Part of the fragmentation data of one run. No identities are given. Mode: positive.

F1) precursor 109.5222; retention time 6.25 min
77.999 <16>
87.005 <100>
96.010 <7>

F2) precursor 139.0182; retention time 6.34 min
56.966 <100>
79.950 <3>
97.992 <14>
111.044 <4>
113.964 <6>
115.970 <22>
116.002 <6>
121.040 <9>
122.068 <5>

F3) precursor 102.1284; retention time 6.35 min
56.966 <100>
58.066 <3>
70.013 <21>
74.097 <10>
79.019 <93>
85.029 <6>
88.024 <40>
102.128 <93>

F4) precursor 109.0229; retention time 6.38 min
74.998 <9>
77.002 <11>
86.007 <100>
95.012 <10>
98.014 <4>

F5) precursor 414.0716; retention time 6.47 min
98.976 <8>
121.065 <4>
143.001 <3>
158.996 <3>
170.997 <4>
201.007 <8>
219.018 <58>
224.023 <3>
237.028 <41>
262.024 <33>
280.034 <12>
368.065 <100>
386.076 <9>
414.071 <37>

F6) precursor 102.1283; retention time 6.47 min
56.966 <100>
58.066 <3>
70.013 <20>
74.097 <10>
79.019 <92>
85.029 <6>
88.024 <40>
102.128 <88>

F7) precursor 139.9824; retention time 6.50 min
74.097 <6>
80.946 <16>
98.956 <6>
98.985 <5>
116.966 <100>
139.982 <79>

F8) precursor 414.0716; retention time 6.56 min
98.976 <7>
143.002 <4>
170.996 <3>
201.007 <8>
206.013 <4>
219.018 <57>
237.028 <40>
262.024 <34>
280.034 <12>
307.050 <3>
368.066 <100>
386.076 <10>
414.071 <34>

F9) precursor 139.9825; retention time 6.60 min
74.097 <5>
80.946 <14>
98.956 <6>
98.985 <5>
116.966 <100>
139.982 <80>

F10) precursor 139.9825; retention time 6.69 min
56.966 <3>
74.097 <4>
80.946 <15>
98.956 <6>
98.985 <5>
116.966 <100>
139.982 <77>

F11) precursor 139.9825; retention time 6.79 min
56.966 <4>
80.946 <16>
98.956 <7>
98.985 <5>
116.966 <100>
139.982 <80>

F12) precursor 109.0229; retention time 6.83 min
74.998 <7>
77.002 <12>
86.007 <100>
88.005 <4>
95.012 <9>
98.014 <5>

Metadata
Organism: Piper methysticum
Mass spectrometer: Q Exactive
Strain: Honokane
Material: leaf
Project: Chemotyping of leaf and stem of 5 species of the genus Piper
